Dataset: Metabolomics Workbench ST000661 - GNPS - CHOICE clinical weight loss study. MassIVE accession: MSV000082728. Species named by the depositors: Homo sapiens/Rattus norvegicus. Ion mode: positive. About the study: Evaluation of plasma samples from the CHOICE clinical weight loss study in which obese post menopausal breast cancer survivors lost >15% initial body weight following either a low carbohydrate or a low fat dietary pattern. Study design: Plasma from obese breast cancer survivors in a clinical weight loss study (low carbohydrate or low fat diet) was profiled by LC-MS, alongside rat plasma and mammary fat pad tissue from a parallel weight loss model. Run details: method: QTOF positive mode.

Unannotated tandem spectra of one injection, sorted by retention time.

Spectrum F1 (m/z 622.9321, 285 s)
top [> 70 %] at m/z 510.190 566.252.
high [30–70 %] at m/z 509.186.
mid [10–30 %] at m/z 223.053 224.056 272.209 279.115 280.119 335.177 336.182 453.122 454.127 567.253.
low [≤ 10 %] at m/z 433.153.

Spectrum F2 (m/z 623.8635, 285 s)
top [> 70 %] at m/z 511.194 567.250.
high [30–70 %] at m/z 455.132 510.189.
mid [10–30 %] at m/z 223.051 224.053 225.059 273.215 280.116 281.120 337.182 435.158 454.125 566.253.

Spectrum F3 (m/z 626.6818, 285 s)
top [> 70 %] at m/z 566.261.
high [30–70 %] at m/z 510.200 565.253.
mid [10–30 %] at m/z 510.174 566.240 570.267.
low [≤ 10 %] at m/z 121.103 223.046.

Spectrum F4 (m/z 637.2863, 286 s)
top [> 70 %] at m/z 621.307.
high [30–70 %] at m/z 581.241.
mid [10–30 %] at m/z 509.183 509.200 525.186 565.251.
low [≤ 10 %] at m/z 223.055 337.024 443.006 509.228 621.346.

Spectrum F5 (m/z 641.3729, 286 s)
top [> 70 %] at m/z 624.319.
mid [10–30 %] at m/z 512.194 568.255.
low [≤ 10 %] at m/z 511.193 567.256.

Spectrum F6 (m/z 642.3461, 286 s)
top [> 70 %] at m/z 625.319.
mid [10–30 %] at m/z 512.201 513.197 569.257 624.316 642.348.
low [≤ 10 %] at m/z 455.140 511.190 512.184 625.368.

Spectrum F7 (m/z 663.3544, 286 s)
top [> 70 %] at m/z 622.314.
high [30–70 %] at m/z 621.312.
mid [10–30 %] at m/z 509.190 510.185 566.256 663.359.
low [≤ 10 %] at m/z 223.051 272.221 280.115 335.174 453.121 543.311 565.255.

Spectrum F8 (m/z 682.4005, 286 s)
top [> 70 %] at m/z 622.314.
mid [10–30 %] at m/z 509.186 510.189 566.252 621.311.
low [≤ 10 %] at m/z 335.177 336.181 453.123 454.128 565.247.

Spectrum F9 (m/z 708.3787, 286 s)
top [> 70 %] at m/z 708.377.
mid [10–30 %] at m/z 510.187 621.314.
low [≤ 10 %] at m/z 88.078 223.052 271.204 279.115 280.122 398.067 453.123 454.129 509.187 565.252 566.249.

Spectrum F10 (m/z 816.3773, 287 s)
top [> 70 %] at m/z 195.036.
mid [10–30 %] at m/z 196.039.
low [≤ 10 %] at m/z 116.969.

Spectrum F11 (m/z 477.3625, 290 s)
top [> 70 %] at m/z 477.363.
high [30–70 %] at m/z 59.063.
mid [10–30 %] at m/z 195.035 371.330 389.336 415.353 417.336 431.365 449.362.
low [≤ 10 %] at m/z 59.071 232.987 405.222 435.348 460.279.

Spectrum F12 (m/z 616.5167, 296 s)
top [> 70 %] at m/z 557.164 616.515.
high [30–70 %] at m/z 498.145.
mid [10–30 %] at m/z 327.260 455.307 599.445.
low [≤ 10 %] at m/z 59.063 129.056 255.194 282.011 557.369 558.474.

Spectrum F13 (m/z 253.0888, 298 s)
top [> 70 %] at m/z 116.968 195.035.
high [30–70 %] at m/z 59.064.
low [≤ 10 %] at m/z 134.979 253.089.

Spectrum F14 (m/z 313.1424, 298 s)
top [> 70 %] at m/z 91.056 149.022.
mid [10–30 %] at m/z 119.089 149.034 205.085.
low [≤ 10 %] at m/z 118.092.

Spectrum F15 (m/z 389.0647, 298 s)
top [> 70 %] at m/z 195.036.
high [30–70 %] at m/z 116.968.
mid [10–30 %] at m/z 371.053.
low [≤ 10 %] at m/z 134.978 389.063.

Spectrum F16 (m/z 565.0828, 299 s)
top [> 70 %] at m/z 371.055.
high [30–70 %] at m/z 195.035.
mid [10–30 %] at m/z 329.010.
low [≤ 10 %] at m/z 310.997 565.087.

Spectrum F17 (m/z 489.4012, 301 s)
top [> 70 %] at m/z 489.404.
mid [10–30 %] at m/z 59.068 195.035 429.363 447.358.
low [≤ 10 %] at m/z 166.093 212.139 237.085 294.998.

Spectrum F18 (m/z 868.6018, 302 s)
top [> 70 %] at m/z 868.604.
mid [10–30 %] at m/z 184.072 850.590.
low [≤ 10 %] at m/z 185.081 728.491 832.581 865.871.

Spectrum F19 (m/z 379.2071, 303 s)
top [> 70 %] at m/z 149.022.
mid [10–30 %] at m/z 195.038.
low [≤ 10 %] at m/z 55.067 101.062 149.049 167.102 214.948 295.208 379.204.

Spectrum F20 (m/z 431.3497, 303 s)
top [> 70 %] at m/z 195.036 237.083.
mid [10–30 %] at m/z 116.968 431.352.
low [≤ 10 %] at m/z 134.977.

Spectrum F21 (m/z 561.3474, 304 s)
top [> 70 %] at m/z 561.347.
mid [10–30 %] at m/z 483.322.
low [≤ 10 %] at m/z 59.064 195.039 363.255 421.350 445.363 483.313 501.324 501.338 543.320 543.341.

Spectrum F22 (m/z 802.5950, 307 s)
top [> 70 %] at m/z 784.586 802.592.
mid [10–30 %] at m/z 184.073 608.464.

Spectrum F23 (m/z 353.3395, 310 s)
top [> 70 %] at m/z 232.985 293.005.
high [30–70 %] at m/z 146.874 148.889.
mid [10–30 %] at m/z 69.071 190.936 195.034 293.142.
low [≤ 10 %] at m/z 139.079 240.137 250.995 270.109 285.273 311.009.

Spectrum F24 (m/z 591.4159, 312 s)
top [> 70 %] at m/z 573.405 591.419.
mid [10–30 %] at m/z 195.036.
low [≤ 10 %] at m/z 147.053 397.067 427.005 530.997.

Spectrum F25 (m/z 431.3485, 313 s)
top [> 70 %] at m/z 237.083.
high [30–70 %] at m/z 195.036.
mid [10–30 %] at m/z 116.968 431.352.
low [≤ 10 %] at m/z 134.980.

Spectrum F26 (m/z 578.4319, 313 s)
top [> 70 %] at m/z 578.430.
mid [10–30 %] at m/z 543.468 561.498.
low [≤ 10 %] at m/z 59.064 195.041 537.268.

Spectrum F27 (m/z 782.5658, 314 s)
top [> 70 %] at m/z 782.563.
mid [10–30 %] at m/z 184.072 724.548.
low [≤ 10 %] at m/z 219.175 260.166 303.172 346.175 540.475 564.341 664.467 665.470 723.530 764.532 764.566.

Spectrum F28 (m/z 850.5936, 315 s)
top [> 70 %] at m/z 832.584 850.589.
mid [10–30 %] at m/z 184.073.
low [≤ 10 %] at m/z 791.508.

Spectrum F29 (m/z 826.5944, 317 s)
top [> 70 %] at m/z 808.584 826.590.
mid [10–30 %] at m/z 184.073.

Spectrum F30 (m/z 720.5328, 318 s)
top [> 70 %] at m/z 720.529.
mid [10–30 %] at m/z 500.483 558.508.
low [≤ 10 %] at m/z 184.082 648.498.
